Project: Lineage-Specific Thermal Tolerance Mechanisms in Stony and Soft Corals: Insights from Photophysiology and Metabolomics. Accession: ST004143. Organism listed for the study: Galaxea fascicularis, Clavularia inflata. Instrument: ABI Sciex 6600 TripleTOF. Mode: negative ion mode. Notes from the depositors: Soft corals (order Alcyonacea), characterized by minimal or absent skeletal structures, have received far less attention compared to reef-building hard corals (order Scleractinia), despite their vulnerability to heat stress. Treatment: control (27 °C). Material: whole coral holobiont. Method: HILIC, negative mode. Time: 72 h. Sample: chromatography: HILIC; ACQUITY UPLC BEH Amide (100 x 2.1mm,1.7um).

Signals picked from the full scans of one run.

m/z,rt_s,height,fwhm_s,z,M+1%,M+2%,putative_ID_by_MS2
116.928,1,5.7e4,22,-,-,-,
248.974,20,1.4e6,22,-,-,-,
339.088,21,1.0e5,3,2,30,-,
278.096,21,6.7e4,3,-,-,-,
282.069,21,6.6e4,3,-,-,-,
283.067,21,5.7e4,3,2,22,-,
413.891,21,5.7e4,3,-,-,-,
414.889,21,5.6e4,3,-,-,-,
276.139,21,5.5e4,3,-,-,-,
254.109,22,5.7e5,4,2,25,-,
1000.435,22,9.5e4,3,-,-,-,
255.109,22,8.9e4,4,-,-,-,
1004.433,22,6.0e4,4,-,-,-,
998.436,22,5.6e4,3,1,24,-,
235.073,23,5.4e6,3,1,12,-,
148.953,23,1.8e6,3,1,2,5,
293.078,23,6.3e5,3,1,23,-,C13H13N2O6-
137.035,23,3.3e5,3,1,7,-,C6H5N2O2-
234.040,23,3.0e5,3,-,-,-,
269.077,23,2.8e5,3,1,17,-,
514.144,23,2.4e5,3,1,31,-,
169.007,23,2.2e5,3,-,-,-,
221.056,23,1.9e5,3,1,13,-,C10H9N2O4-
666.057,23,1.8e5,3,1,50,15,
748.245,23,1.2e5,3,1,48,-,
736.244,23,1.2e5,3,1,48,20,
299.066,23,1.1e5,3,1,17,-,
376.114,23,1.1e5,3,-,-,-,
639.193,23,9.8e4,3,1,34,-,
1002.433,23,9.4e4,3,-,-,-,
648.191,23,8.7e4,3,1,32,-,
383.092,23,7.3e4,3,-,-,-,
523.144,23,7.1e4,3,1,36,-,
485.164,23,6.8e4,3,-,-,-,
424.125,23,6.8e4,4,-,-,-,
563.195,23,6.4e4,3,-,-,-,
407.116,23,6.3e4,3,-,-,-,
780.271,23,5.2e4,3,1,46,-,
452.119,23,5.0e4,3,-,-,-,
741.218,23,4.8e4,3,-,-,-,
216.033,23,4.9e6,3,1,9,-,C8H10NO4S-
391.114,23,2.7e6,4,1,21,-,
547.402,23,1.5e6,3,1,36,13,
591.426,23,8.4e5,3,-,-,-,
519.370,23,7.2e5,3,1,31,10,
563.395,23,5.1e5,3,1,33,-,
575.432,23,4.5e5,3,1,38,-,
143.004,23,4.5e5,3,1,9,8,
265.082,23,3.7e5,3,-,-,-,
359.087,23,3.7e5,3,1,22,-,
516.160,23,3.6e5,3,1,30,12,
202.017,23,3.3e5,3,-,-,-,
546.170,23,2.3e5,4,1,30,-,
212.056,23,2.3e5,3,-,-,-,C9H10NO5-
611.197,23,2.2e5,3,1,35,13,
486.151,23,1.9e5,3,1,27,12,
295.092,23,1.6e5,6,-,-,-,
363.118,23,1.6e5,3,1,25,-,
671.217,23,1.4e5,3,1,45,12,
545.384,23,1.4e5,2,1,29,-,
438.147,23,1.2e5,3,1,34,-,
361.102,23,1.2e5,3,1,29,-,
339.118,23,1.2e5,3,-,-,-,
589.412,23,1.2e5,2,1,36,-,
389.098,23,1.1e5,3,-,-,-,
573.416,23,1.0e5,2,-,-,-,
240.086,23,9.8e4,3,-,-,-,
663.482,23,9.7e4,3,-,-,-,
476.164,23,9.5e4,4,-,-,-,
349.103,23,8.3e4,3,-,-,-,
1018.552,23,8.1e4,3,-,-,-,
223.035,23,7.9e4,3,-,-,-,
292.081,23,7.9e4,3,-,-,-,
298.092,23,7.6e4,3,-,-,-,
500.140,23,7.2e4,3,-,-,-,
343.103,23,6.6e4,3,-,-,-,
251.066,23,5.8e4,3,-,-,-,
472.166,23,5.4e4,3,-,-,-,
252.050,23,5.3e4,3,-,-,-,
617.205,23,5.2e4,3,-,-,-,
527.173,23,5.1e4,3,-,-,-,
669.209,23,5.0e4,3,-,-,-,
641.204,23,4.8e4,3,1,40,-,
398.098,23,4.7e4,3,-,-,-,
421.225,24,3.4e6,4,1,22,8,
170.045,24,4.1e5,4,1,8,-,C7H8NO4-
635.454,24,2.8e5,3,1,39,-,
434.118,24,1.9e5,3,-,-,-,
321.209,24,5.2e4,3,-,-,-,
191.045,24,5.0e4,3,-,-,-,
140.035,25,1.1e6,4,1,8,1,C6H6NO3-
293.178,25,9.1e5,4,1,18,7,
766.146,25,8.7e4,3,-,-,-,
218.118,25,7.3e4,4,-,-,-,
679.478,25,6.9e4,3,1,33,-,
680.109,25,6.0e4,2,-,-,-,
651.445,25,5.1e4,4,1,43,-,
351.118,25,4.9e4,6,-,-,-,
265.147,25,2.7e6,4,1,12,5,
607.434,25,5.4e5,4,1,43,-,
